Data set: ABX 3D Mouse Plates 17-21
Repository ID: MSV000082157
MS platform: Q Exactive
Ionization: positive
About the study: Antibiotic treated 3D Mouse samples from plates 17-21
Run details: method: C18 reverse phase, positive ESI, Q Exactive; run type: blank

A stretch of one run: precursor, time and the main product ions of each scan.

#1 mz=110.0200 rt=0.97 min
Mass Height
87.0041 100
77.9988 18
72.9373 8
69.9341 7
68.9630 7
88.0042 6
70.0467 4

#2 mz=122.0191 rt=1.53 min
Mass Height
122.0191 100
97.0076 23
84.9597 13
78.9971 5
99.0031 4
60.9868 3
104.0082 2
116.9660 2
79.0179 2
62.9295 1
88.0229 1
80.9305 1
120.0238 1
102.9699 1
80.9451 1
103.9432 1
56.9652 1
70.0123 1

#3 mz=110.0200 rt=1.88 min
Mass Height
87.0040 100
77.9990 17
72.9375 9
69.9344 9
67.0548 7
90.9482 6
96.0098 6
68.9628 5
74.9380 5
83.0661 5

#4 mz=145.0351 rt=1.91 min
Mass Height
122.0191 100
84.9597 25
121.9660 14
97.0076 9
102.9701 4
126.9550 4
78.9972 4
104.0085 3

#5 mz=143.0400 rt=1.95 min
Mass Height
120.0235 100
84.9597 55
97.0076 26
102.0129 10
118.9676 9
102.9703 7
78.9972 7
60.9869 4
60.9580 4

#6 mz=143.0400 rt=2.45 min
Mass Height
120.0235 100
84.9598 34
97.0076 26
118.9674 15
102.0129 11
78.9972 6
102.9702 5
120.9648 4
60.9869 4
119.9681 4
143.0392 3
79.0181 3
60.9581 3
59.9306 2

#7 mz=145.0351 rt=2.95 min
Mass Height
122.0191 100
121.9660 26
84.9597 12
97.0077 7
62.9293 5
104.0087 4
120.9646 4
103.9554 4
126.9551 3
78.9971 2
145.0350 2
102.9700 2

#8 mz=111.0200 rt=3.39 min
Mass Height
70.9581 100
88.0042 74
97.0095 38
70.9420 37
88.9684 36
69.9342 22
87.0041 19
88.9524 15
55.9348 12
89.0019 7
68.9627 6
72.9374 6
77.9989 3
106.9790 3
90.9475 2

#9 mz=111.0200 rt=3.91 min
Mass Height
70.9581 100
88.0042 86
97.0095 38
88.9684 30
70.9421 29
69.9343 28
87.0040 24
89.0018 19
55.9348 12
88.9525 7
98.0074 6
68.9628 4
72.9374 3
77.9988 2

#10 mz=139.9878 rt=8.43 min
Mass Height
116.9718 100
57.9352 15
98.9612 9
74.0966 5
139.9877 4
72.9374 3

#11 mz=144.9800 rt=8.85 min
Mass Height
121.9660 100
62.9294 22
103.9555 11
144.9821 4

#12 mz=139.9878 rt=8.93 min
Mass Height
116.9718 100
57.9352 17
98.9612 8
139.9877 5
72.9373 4
113.9636 3
74.0966 3

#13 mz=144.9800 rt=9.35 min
Mass Height
121.9660 100
62.9294 23
103.9554 12
144.9819 4

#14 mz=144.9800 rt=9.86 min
Mass Height
121.9660 100
62.9294 23
103.9554 11
144.9818 5

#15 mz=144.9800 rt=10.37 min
Mass Height
121.9660 100
62.9294 22
103.9554 12
144.9818 4

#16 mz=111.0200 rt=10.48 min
Mass Height
70.0654 100
52.9686 18
50.0507 16

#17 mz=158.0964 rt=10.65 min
Mass Height
158.0962 100
90.9766 22
102.0912 6

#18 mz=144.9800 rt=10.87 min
Mass Height
121.9660 100
62.9294 19
103.9554 12
144.9821 4

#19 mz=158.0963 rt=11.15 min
Mass Height
158.0962 100
90.9765 30
102.0916 4
59.8934 4

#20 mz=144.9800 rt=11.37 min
Mass Height
121.9660 100
62.9294 21
103.9554 13
144.9820 4
